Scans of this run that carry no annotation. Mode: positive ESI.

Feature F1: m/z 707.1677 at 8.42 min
peaks <- data.frame(moz = c(101.093, 223.059, 224.063, 299.059, 301.062, 356.074, 357.066, 358.063, 360.043, 365.238, 372.106, 373.095, 374.096, 430.104, 445.114, 492.349, 518.339, 584.858, 691.723, 703.351, 703.772, 707.169),
  height = c(3, 5, 4, 4, 4, 3, 5, 3, 3, 3, 4, 3, 3, 4, 3, 3, 3, 3, 3, 3, 3, 100))

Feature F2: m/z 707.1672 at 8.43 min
peaks <- data.frame(moz = c(108.083, 175.129, 176.042, 185.885, 228.037, 285.002, 303.024, 342.039, 356.074, 358.085, 361.027, 371.108, 372.110, 373.100, 374.097, 375.082, 446.098, 447.116, 505.300, 543.953, 704.250, 707.168),
  height = c(3, 4, 3, 3, 3, 5, 6, 4, 10, 4, 7, 8, 4, 4, 4, 3, 5, 3, 3, 4, 3, 100))

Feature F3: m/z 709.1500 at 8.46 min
peaks <- data.frame(moz = c(76.076, 117.095, 142.120, 158.125, 175.115, 179.067, 186.126, 198.881, 227.171, 268.939, 276.925, 279.116, 299.087, 304.076, 427.299, 440.422, 446.070, 489.802, 684.915, 707.036, 707.096, 707.169),
  height = c(9, 10, 10, 7, 7, 8, 11, 8, 11, 10, 7, 10, 7, 9, 8, 8, 8, 8, 7, 8, 13, 100))

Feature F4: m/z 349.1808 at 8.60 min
peaks <- data.frame(moz = c(151.090, 156.960, 171.105, 176.983, 195.077, 201.106, 251.152, 312.080, 318.161, 331.090, 347.127, 347.159, 347.191, 349.184),
  height = c(5, 5, 6, 8, 8, 4, 5, 8, 4, 5, 5, 7, 17, 100))

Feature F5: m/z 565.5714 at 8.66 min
peaks <- data.frame(moz = c(130.077, 173.080, 231.132, 277.096, 280.772, 281.290, 282.277, 283.286, 284.300, 294.990, 299.308, 310.312, 311.316, 312.327, 326.335, 327.327, 328.337, 330.983, 332.224, 357.229, 498.242, 565.564),
  height = c(7, 7, 7, 6, 11, 25, 94, 43, 6, 9, 13, 83, 31, 6, 8, 17, 6, 6, 8, 8, 8, 100))

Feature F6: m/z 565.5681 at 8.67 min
peaks <- data.frame(moz = c(80.949, 198.910, 231.044, 251.112, 267.083, 281.306, 282.279, 283.291, 299.306, 307.123, 309.328, 310.308, 313.230, 327.335, 346.799, 385.232, 397.193, 423.122, 467.059, 503.375, 563.247, 565.569),
  height = c(11, 6, 7, 6, 6, 8, 44, 10, 24, 8, 9, 53, 6, 13, 8, 6, 10, 6, 6, 7, 7, 100))

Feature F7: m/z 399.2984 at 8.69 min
peaks <- data.frame(moz = c(97.100, 115.965, 133.098, 133.974, 151.063, 173.078, 184.934, 190.904, 267.947, 325.858, 331.970, 347.989, 349.816, 364.324, 376.843, 382.409, 397.300),
  height = c(84, 49, 54, 76, 100, 62, 76, 81, 76, 57, 73, 62, 57, 49, 57, 95, 89))

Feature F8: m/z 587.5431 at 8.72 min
peaks <- data.frame(moz = c(82.944, 89.059, 140.071, 193.886, 237.004, 281.263, 281.292, 282.293, 326.174, 345.148, 363.214, 370.967, 393.988, 410.184, 418.266, 475.991, 545.816, 558.001, 585.059, 586.019, 587.548),
  height = c(6, 5, 6, 9, 7, 5, 5, 11, 5, 5, 5, 5, 6, 6, 7, 11, 9, 8, 6, 6, 100))

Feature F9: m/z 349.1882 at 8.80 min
peaks <- data.frame(moz = c(109.104, 165.072, 193.076, 207.120, 213.060, 293.135, 305.147, 307.094, 310.351, 319.201, 347.178, 349.183),
  height = c(5, 8, 3, 4, 5, 4, 4, 5, 6, 6, 11, 100))

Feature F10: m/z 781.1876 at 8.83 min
peaks <- data.frame(moz = c(117.091, 167.059, 177.086, 195.148, 199.097, 208.909, 217.928, 286.008, 297.097, 308.139, 325.132, 371.102, 372.103, 383.252, 446.135, 559.507, 611.873, 735.014, 777.128, 778.218, 779.090, 781.184),
  height = c(9, 9, 8, 9, 10, 8, 8, 10, 8, 10, 12, 15, 14, 9, 8, 10, 9, 8, 10, 10, 9, 100))

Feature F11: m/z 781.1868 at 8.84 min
peaks <- data.frame(moz = c(124.087, 179.079, 224.059, 262.709, 281.164, 285.007, 286.009, 299.072, 300.073, 301.059, 302.044, 355.064, 371.098, 372.121, 373.105, 424.980, 430.099, 446.118, 448.127, 504.108, 539.547, 781.191),
  height = c(8, 7, 7, 6, 6, 9, 7, 10, 5, 9, 5, 19, 7, 10, 10, 6, 5, 12, 7, 7, 8, 100))

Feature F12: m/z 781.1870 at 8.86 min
peaks <- data.frame(moz = c(153.060, 165.924, 175.136, 237.147, 285.009, 285.997, 299.061, 355.076, 369.030, 371.101, 372.102, 373.083, 391.162, 446.115, 455.747, 460.822, 614.683, 663.473, 667.114, 734.502, 744.194, 781.185),
  height = c(7, 6, 10, 6, 12, 6, 8, 6, 7, 15, 7, 9, 8, 9, 7, 8, 6, 7, 8, 6, 6, 100))

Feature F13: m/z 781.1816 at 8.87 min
peaks <- data.frame(moz = c(127.015, 152.107, 165.053, 165.090, 171.031, 223.069, 224.063, 225.042, 226.045, 267.227, 285.008, 286.013, 361.177, 371.099, 372.110, 373.090, 445.316, 466.024, 500.285, 728.995, 746.304, 781.182),
  height = c(8, 8, 9, 10, 11, 17, 9, 9, 12, 12, 11, 14, 12, 10, 13, 10, 9, 9, 9, 13, 12, 100))

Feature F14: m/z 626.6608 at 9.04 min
peaks <- data.frame(moz = c(190.903, 243.942, 245.935, 246.920, 247.929, 254.927, 287.936, 288.933, 289.940, 290.941, 331.953, 393.974, 394.973, 414.972, 456.992, 477.001, 477.985, 478.990, 541.007, 559.020, 623.031, 624.034),
  height = c(5, 4, 6, 4, 4, 4, 3, 3, 3, 3, 3, 3, 3, 3, 4, 3, 3, 3, 14, 7, 100, 34))

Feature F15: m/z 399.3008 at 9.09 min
peaks <- data.frame(moz = c(179.086, 190.904, 192.895, 192.913, 210.083, 228.945, 281.180, 284.815, 332.937, 333.953, 373.953, 377.996, 387.016, 397.147, 397.284, 397.322),
  height = c(62, 100, 45, 48, 40, 48, 58, 50, 45, 40, 53, 70, 85, 53, 85, 45))

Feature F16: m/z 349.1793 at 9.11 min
peaks <- data.frame(moz = c(165.050, 195.145, 213.931, 223.135, 254.830, 287.086, 289.076, 333.210, 347.204, 349.184),
  height = c(3, 3, 3, 3, 5, 4, 4, 4, 3, 100))

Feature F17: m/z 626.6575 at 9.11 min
peaks <- data.frame(moz = c(190.901, 206.972, 212.914, 245.936, 246.926, 247.934, 265.951, 267.944, 269.935, 289.945, 332.949, 351.956, 394.972, 478.996, 540.010, 541.012, 542.017, 559.022, 622.034, 623.031, 624.032, 625.032),
  height = c(4, 3, 4, 8, 4, 3, 4, 4, 3, 7, 4, 3, 5, 4, 5, 10, 4, 6, 3, 100, 40, 4))

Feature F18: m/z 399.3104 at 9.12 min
peaks <- data.frame(moz = c(149.985, 161.023, 163.109, 184.890, 191.180, 208.919, 214.957, 233.059, 261.128, 263.137, 327.991, 333.833, 340.873, 348.996, 357.811, 368.003, 378.012, 384.667, 397.179, 397.330, 397.745, 399.307),
  height = c(4, 5, 4, 4, 3, 5, 4, 3, 4, 3, 3, 3, 3, 5, 3, 13, 5, 3, 10, 7, 3, 100))

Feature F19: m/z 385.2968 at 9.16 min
peaks <- data.frame(moz = c(80.949, 81.075, 96.094, 115.040, 177.085, 179.977, 201.129, 219.030, 256.902, 260.960, 304.957, 325.167, 338.332, 339.359, 344.085, 353.841, 361.832, 368.384, 383.161, 383.278, 383.346, 385.292),
  height = c(5, 8, 7, 5, 7, 8, 6, 5, 5, 5, 5, 7, 6, 7, 5, 5, 6, 7, 5, 22, 6, 100))

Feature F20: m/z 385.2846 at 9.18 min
peaks <- data.frame(moz = c(114.957, 121.060, 123.115, 138.061, 184.891, 190.019, 193.081, 209.087, 216.923, 216.964, 253.116, 259.124, 311.142, 340.846, 358.204, 379.839, 383.274),
  height = c(57, 57, 65, 54, 65, 54, 78, 73, 51, 49, 92, 100, 43, 59, 49, 73, 73))

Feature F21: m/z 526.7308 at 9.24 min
peaks <- data.frame(moz = c(126.970, 133.086, 188.897, 190.900, 191.894, 192.901, 193.904, 208.915, 210.910, 222.977, 231.055, 261.179, 269.823, 291.917, 313.130, 328.966, 337.169, 358.151, 380.123, 483.287, 507.412, 524.281),
  height = c(7, 8, 11, 100, 10, 8, 7, 10, 7, 6, 11, 7, 6, 8, 7, 8, 8, 8, 6, 7, 7, 7))

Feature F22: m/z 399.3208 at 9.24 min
peaks <- data.frame(moz = c(124.004, 133.971, 141.093, 149.928, 159.980, 175.012, 176.136, 183.032, 191.141, 193.119, 208.915, 209.074, 251.100, 267.945, 281.151, 286.810, 295.109, 378.002, 397.265, 397.298, 397.406),
  height = c(66, 46, 80, 57, 77, 80, 71, 63, 49, 74, 63, 69, 97, 100, 77, 49, 60, 71, 71, 86, 69))

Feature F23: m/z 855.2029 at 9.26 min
peaks <- data.frame(moz = c(123.054, 149.053, 173.084, 204.038, 215.081, 223.063, 225.044, 267.116, 300.063, 300.830, 301.060, 355.068, 359.037, 371.101, 372.103, 373.118, 377.153, 398.920, 655.807, 826.763, 853.611, 855.202),
  height = c(10, 10, 8, 8, 10, 12, 11, 9, 13, 8, 15, 28, 12, 15, 20, 15, 9, 8, 10, 9, 9, 100))

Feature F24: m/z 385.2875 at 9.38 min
peaks <- data.frame(moz = c(135.117, 216.932, 244.088, 263.081, 279.197, 311.171, 352.832, 383.278, 383.314, 385.292),
  height = c(5, 6, 6, 8, 6, 8, 5, 18, 10, 100))

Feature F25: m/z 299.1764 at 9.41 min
peaks <- data.frame(moz = c(133.026, 167.178, 183.023, 184.897, 239.144, 252.164, 253.163, 259.118, 283.175),
  height = c(94, 55, 55, 100, 61, 70, 49, 61, 73))

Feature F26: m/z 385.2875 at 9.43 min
peaks <- data.frame(moz = c(115.956, 123.040, 177.160, 235.133, 243.086, 245.071, 261.127, 283.137, 303.147, 311.143, 338.338, 339.328, 340.792, 343.807, 383.267, 383.316, 385.291),
  height = c(6, 8, 4, 7, 5, 6, 6, 4, 5, 7, 9, 6, 8, 6, 15, 5, 100))

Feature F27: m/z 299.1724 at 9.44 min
peaks <- data.frame(moz = c(89.059, 95.050, 147.118, 148.086, 161.041, 161.094, 194.133, 283.181),
  height = c(60, 54, 40, 52, 56, 54, 44, 100))

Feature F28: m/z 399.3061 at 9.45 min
peaks <- data.frame(moz = c(115.958, 117.956, 120.987, 148.010, 212.914, 215.089, 232.981, 237.104, 279.116, 288.936, 333.179, 372.016, 378.010, 383.262, 397.309, 399.308),
  height = c(5, 4, 5, 5, 15, 4, 5, 4, 5, 6, 4, 10, 5, 5, 6, 100))

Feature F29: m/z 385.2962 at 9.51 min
peaks <- data.frame(moz = c(123.041, 123.081, 137.055, 141.054, 153.094, 163.142, 177.126, 178.901, 206.103, 216.923, 222.032, 241.105, 257.022, 270.006, 324.159, 324.326, 338.340, 338.882, 383.211, 383.278, 383.319, 385.293),
  height = c(7, 9, 7, 7, 5, 5, 5, 4, 4, 7, 8, 9, 5, 5, 5, 5, 8, 5, 12, 12, 6, 100))

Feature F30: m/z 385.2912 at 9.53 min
peaks <- data.frame(moz = c(95.079, 116.951, 125.057, 136.118, 161.966, 193.088, 216.931, 297.134, 313.156, 321.308, 338.346, 383.166, 383.293, 385.293),
  height = c(8, 7, 5, 6, 5, 5, 5, 6, 6, 6, 22, 5, 14, 100))

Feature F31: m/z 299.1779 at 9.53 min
peaks <- data.frame(moz = c(123.092, 123.121, 135.969, 158.103, 216.888, 283.182),
  height = c(54, 81, 43, 73, 57, 100))

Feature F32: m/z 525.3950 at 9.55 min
peaks <- data.frame(moz = c(101.061, 123.042, 134.041, 181.082, 188.910, 190.903, 191.909, 208.914, 220.965, 228.849, 235.163, 296.909, 299.150, 313.050, 354.160, 367.107, 382.127, 429.379, 500.130, 523.249, 523.603, 525.391),
  height = c(7, 8, 10, 9, 9, 100, 11, 17, 9, 6, 5, 8, 6, 9, 11, 7, 8, 6, 6, 12, 10, 55))

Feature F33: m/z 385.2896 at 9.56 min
peaks <- data.frame(moz = c(90.978, 107.970, 151.073, 173.027, 252.879, 267.162, 311.045, 339.343, 383.273, 385.293),
  height = c(7, 5, 4, 7, 4, 6, 5, 7, 12, 100))

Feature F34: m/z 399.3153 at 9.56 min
peaks <- data.frame(moz = c(117.952, 132.984, 133.082, 137.132, 183.997, 190.882, 203.055, 213.111, 251.124, 269.103, 288.867, 312.253, 312.936, 333.963, 346.999, 357.000, 377.999, 379.230, 379.309, 397.221, 397.285, 399.311),
  height = c(6, 4, 8, 7, 4, 4, 5, 4, 4, 7, 5, 4, 7, 4, 6, 5, 10, 4, 5, 8, 7, 100))

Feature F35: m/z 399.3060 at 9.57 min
peaks <- data.frame(moz = c(133.974, 136.114, 185.897, 190.902, 196.934, 209.080, 327.277, 335.224, 339.159, 339.351, 347.992, 348.175, 352.702, 358.991, 367.991, 377.012, 377.994, 393.972, 397.177, 397.297, 397.346, 399.308),
  height = c(6, 3, 2, 2, 3, 5, 3, 3, 4, 4, 8, 3, 4, 4, 5, 4, 12, 3, 4, 4, 11, 100))

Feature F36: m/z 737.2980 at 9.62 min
peaks <- data.frame(moz = c(175.127, 203.056, 208.038, 248.161, 269.180, 369.409, 390.098, 457.259, 506.464, 513.001, 514.360, 517.837, 569.378, 570.387, 590.744, 689.512, 702.491, 708.485, 717.734, 720.666, 735.086, 735.114),
  height = c(8, 11, 13, 11, 11, 10, 12, 16, 11, 12, 9, 10, 100, 43, 12, 11, 9, 8, 11, 9, 9, 9))

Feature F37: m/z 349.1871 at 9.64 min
peaks <- data.frame(moz = c(109.100, 114.064, 121.027, 141.135, 204.098, 210.082, 228.015, 229.116, 234.151, 261.129, 268.881, 282.903, 285.097, 289.244, 291.150, 340.050, 347.177, 349.185),
  height = c(3, 3, 3, 5, 5, 4, 4, 3, 4, 4, 5, 4, 3, 3, 4, 3, 17, 100))

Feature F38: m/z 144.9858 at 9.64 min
peaks <- data.frame(moz = c(108.944, 117.056, 121.965, 123.959, 123.971, 127.113, 131.962, 132.965),
  height = c(7, 3, 100, 4, 3, 4, 18, 4))

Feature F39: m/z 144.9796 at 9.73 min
peaks <- data.frame(moz = c(117.980, 121.966, 123.960, 131.962, 135.974, 144.981),
  height = c(4, 100, 4, 14, 4, 34))

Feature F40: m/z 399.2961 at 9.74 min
peaks <- data.frame(moz = c(103.076, 115.960, 117.961, 123.043, 130.947, 149.132, 165.940, 181.083, 191.907, 216.917, 233.076, 269.944, 281.115, 295.107, 297.959, 338.164, 350.326, 351.127, 367.999, 378.005, 397.296, 397.351),
  height = c(44, 100, 30, 25, 30, 30, 25, 31, 35, 31, 29, 26, 35, 29, 45, 28, 36, 29, 35, 80, 73, 38))

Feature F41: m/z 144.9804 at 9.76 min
peaks <- data.frame(moz = c(92.047, 110.957, 114.948, 116.974, 121.966, 122.118, 126.968, 131.960, 132.950, 144.978),
  height = c(4, 5, 4, 3, 100, 5, 3, 14, 3, 12))

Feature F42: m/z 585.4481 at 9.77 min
peaks <- data.frame(moz = c(80.947, 82.943, 90.977, 193.045, 224.092, 239.062, 248.932, 253.073, 285.018, 293.023, 341.972, 357.951, 414.068, 418.772, 485.060, 498.033, 525.290, 558.029, 582.298, 582.960, 583.319, 585.453),
  height = c(9, 4, 4, 4, 4, 4, 4, 5, 5, 5, 5, 5, 4, 4, 4, 5, 4, 12, 5, 4, 4, 100))

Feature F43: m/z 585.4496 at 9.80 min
peaks <- data.frame(moz = c(80.949, 82.944, 90.972, 99.041, 163.069, 204.024, 212.894, 237.042, 283.977, 300.992, 317.031, 370.793, 377.005, 389.059, 417.780, 419.018, 528.380, 529.387, 537.555, 582.980, 583.397, 585.449),
  height = c(5, 2, 3, 3, 2, 2, 2, 3, 3, 3, 2, 2, 3, 2, 3, 2, 2, 2, 2, 2, 3, 100))

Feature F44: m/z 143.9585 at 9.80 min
peaks <- data.frame(moz = c(101.110, 115.969, 117.981, 121.965, 127.973, 131.963),
  height = c(4, 3, 5, 100, 4, 18))

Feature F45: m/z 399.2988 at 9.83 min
peaks <- data.frame(moz = c(115.964, 132.985, 184.888, 197.029, 208.929, 211.088, 234.056, 347.994, 357.002, 364.144, 366.995, 367.996, 369.008, 376.976, 378.000, 378.798, 379.002, 386.994, 397.193, 397.257, 397.290, 397.324),
  height = c(69, 26, 31, 22, 28, 28, 26, 38, 30, 24, 25, 87, 27, 25, 100, 24, 23, 38, 23, 35, 35, 50))

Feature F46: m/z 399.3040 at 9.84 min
peaks <- data.frame(moz = c(115.962, 117.954, 149.987, 153.054, 162.993, 176.999, 179.106, 181.088, 203.053, 215.059, 265.118, 299.078, 357.993, 367.997, 368.995, 376.941, 378.001, 387.007, 397.218, 397.289, 397.323, 399.308),
  height = c(5, 4, 5, 3, 3, 3, 3, 3, 4, 4, 5, 4, 5, 4, 4, 4, 10, 5, 5, 4, 7, 100))

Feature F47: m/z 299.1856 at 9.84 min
peaks <- data.frame(moz = c(125.081, 217.110, 227.048, 235.986, 245.159, 280.171, 281.162, 283.175, 299.181),
  height = c(5, 6, 8, 8, 12, 9, 8, 5, 100))

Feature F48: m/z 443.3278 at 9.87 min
peaks <- data.frame(moz = c(89.061, 135.002, 146.976, 184.892, 193.003, 201.007, 217.105, 255.082, 277.174, 308.857, 309.174, 329.041, 353.128, 353.179, 354.181, 400.014, 422.840, 439.982, 441.221, 441.314, 441.351, 443.328),
  height = c(7, 7, 10, 6, 7, 6, 8, 6, 8, 7, 6, 8, 6, 7, 8, 8, 7, 6, 9, 6, 9, 100))

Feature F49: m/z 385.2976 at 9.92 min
peaks <- data.frame(moz = c(175.106, 209.074, 216.920, 226.895, 227.986, 299.100, 300.971, 319.187, 325.234, 346.660, 361.002, 383.226, 383.281, 383.312, 385.293),
  height = c(6, 5, 6, 5, 4, 5, 5, 4, 7, 4, 3, 4, 13, 17, 100))

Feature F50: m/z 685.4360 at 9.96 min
peaks <- data.frame(moz = c(90.977, 132.990, 160.980, 190.905, 206.889, 215.059, 240.168, 267.123, 317.018, 353.230, 366.868, 379.003, 380.762, 399.141, 426.157, 491.247, 494.882, 519.717, 586.165, 662.376, 682.419, 685.441),
  height = c(8, 5, 6, 7, 5, 6, 6, 9, 5, 6, 7, 5, 5, 5, 8, 5, 9, 6, 6, 9, 6, 100))

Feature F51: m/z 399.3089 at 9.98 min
peaks <- data.frame(moz = c(95.008, 115.959, 133.085, 135.970, 173.076, 247.023, 263.973, 270.915, 284.812, 324.154, 327.161, 352.691, 355.997, 358.003, 368.001, 377.000, 377.999, 383.391, 387.008, 389.718, 397.296, 399.308),
  height = c(4, 5, 5, 5, 6, 4, 4, 4, 4, 4, 4, 5, 6, 8, 8, 5, 12, 5, 11, 6, 5, 100))

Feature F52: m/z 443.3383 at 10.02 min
peaks <- data.frame(moz = c(148.954, 150.081, 191.902, 304.984, 311.902, 345.169, 352.679, 353.184, 353.674, 354.177, 389.707, 390.214, 390.712, 391.204, 403.006, 407.721, 413.198, 435.974, 441.186, 441.308, 441.359, 443.333),
  height = c(7, 6, 7, 6, 8, 8, 19, 7, 6, 13, 18, 16, 20, 8, 9, 8, 7, 6, 6, 8, 10, 100))

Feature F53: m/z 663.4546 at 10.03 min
peaks <- data.frame(moz = c(251.048, 253.116, 307.114, 327.075, 328.083, 329.092, 383.147, 384.135, 437.277, 439.203, 439.249, 440.206, 495.267, 496.269, 551.334, 551.386, 552.328, 607.318, 607.398, 608.392, 661.000, 663.457),
  height = c(5, 2, 5, 14, 6, 3, 17, 6, 2, 14, 2, 14, 38, 13, 21, 6, 10, 2, 28, 9, 2, 100))

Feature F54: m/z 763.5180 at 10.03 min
peaks <- data.frame(moz = c(81.031, 101.071, 125.054, 225.096, 252.984, 342.777, 352.738, 426.971, 430.287, 433.183, 453.060, 454.972, 493.336, 525.857, 548.084, 648.278, 690.083, 699.495, 714.061, 721.025, 723.052, 763.525),
  height = c(6, 100, 8, 8, 10, 6, 9, 6, 8, 6, 9, 7, 6, 8, 8, 11, 7, 9, 9, 10, 8, 14))

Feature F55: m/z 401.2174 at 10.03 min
peaks <- data.frame(moz = c(112.957, 117.962, 123.034, 133.977, 222.964, 230.001, 261.129, 279.078, 280.067, 325.660, 337.027, 352.677, 353.181, 353.677, 368.017, 369.009, 377.010, 378.007, 380.965, 399.219, 399.258, 399.309),
  height = c(7, 9, 11, 5, 7, 5, 5, 6, 7, 6, 5, 19, 11, 24, 7, 5, 6, 7, 5, 7, 8, 100))

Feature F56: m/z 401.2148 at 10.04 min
peaks <- data.frame(moz = c(115.962, 158.942, 200.956, 232.003, 254.920, 264.034, 269.973, 278.029, 285.952, 313.097, 328.971, 336.651, 352.677, 353.677, 354.179, 368.000, 376.874, 377.008, 379.008, 389.706, 390.998, 399.307),
  height = c(8, 6, 6, 6, 8, 7, 6, 6, 6, 6, 7, 7, 40, 20, 14, 12, 6, 15, 7, 17, 7, 100))

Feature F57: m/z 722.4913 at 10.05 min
peaks <- data.frame(moz = c(286.859, 327.081, 383.146, 439.205, 440.207, 495.267, 496.275, 551.331, 552.329, 553.362, 607.381, 608.395, 663.454, 664.417, 664.464, 685.438, 686.444),
  height = c(2, 4, 5, 9, 3, 7, 3, 17, 3, 2, 4, 6, 19, 2, 8, 100, 29))

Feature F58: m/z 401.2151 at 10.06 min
peaks <- data.frame(moz = c(115.963, 116.961, 126.957, 149.986, 153.976, 184.890, 210.915, 225.039, 262.055, 324.665, 352.682, 353.182, 353.679, 359.060, 361.186, 367.998, 368.981, 377.997, 378.995, 387.003, 390.705, 399.309),
  height = c(5, 7, 6, 6, 6, 5, 6, 7, 5, 8, 38, 9, 7, 5, 8, 7, 6, 15, 7, 9, 7, 100))

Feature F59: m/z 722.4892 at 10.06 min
peaks <- data.frame(moz = c(383.134, 439.201, 495.262, 496.279, 551.326, 593.037, 607.383, 663.461, 664.456, 665.457, 685.436, 686.441, 687.452, 687.810),
  height = c(3, 5, 10, 3, 6, 2, 4, 15, 4, 3, 100, 28, 2, 2))

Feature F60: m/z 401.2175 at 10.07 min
peaks <- data.frame(moz = c(117.957, 123.041, 135.976, 165.085, 221.081, 227.094, 235.085, 266.024, 352.679, 353.173, 354.676, 368.002, 369.018, 377.006, 378.006, 378.996, 388.002, 389.700, 390.217, 390.710, 399.245, 399.308),
  height = c(8, 4, 5, 5, 6, 4, 5, 6, 32, 8, 8, 14, 5, 10, 36, 14, 11, 6, 4, 5, 8, 100))

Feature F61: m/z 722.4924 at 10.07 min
peaks <- data.frame(moz = c(327.079, 377.237, 383.136, 439.201, 440.222, 495.266, 496.266, 551.335, 552.335, 607.387, 608.389, 663.454, 664.465, 685.436, 686.435),
  height = c(3, 2, 4, 5, 2, 4, 3, 6, 5, 5, 2, 12, 4, 100, 28))

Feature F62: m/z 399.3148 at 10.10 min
peaks <- data.frame(moz = c(135.004, 193.076, 210.994, 228.873, 228.979, 267.118, 278.081, 307.981, 314.891, 335.973, 338.125, 352.679, 353.683, 357.414, 358.992, 361.187, 361.284, 368.995, 374.021, 378.001, 379.009, 387.004),
  height = c(21, 18, 25, 28, 19, 20, 38, 19, 20, 19, 22, 56, 53, 18, 28, 23, 21, 23, 25, 100, 18, 61))

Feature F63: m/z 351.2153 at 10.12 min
peaks <- data.frame(moz = c(82.945, 140.989, 184.973, 216.029, 221.115, 222.889, 254.999, 256.138, 258.994, 311.965, 324.147, 326.024, 333.201, 349.182, 351.213),
  height = c(5, 4, 3, 4, 4, 4, 4, 5, 4, 4, 4, 6, 5, 100, 20))

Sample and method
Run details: blank or medium control
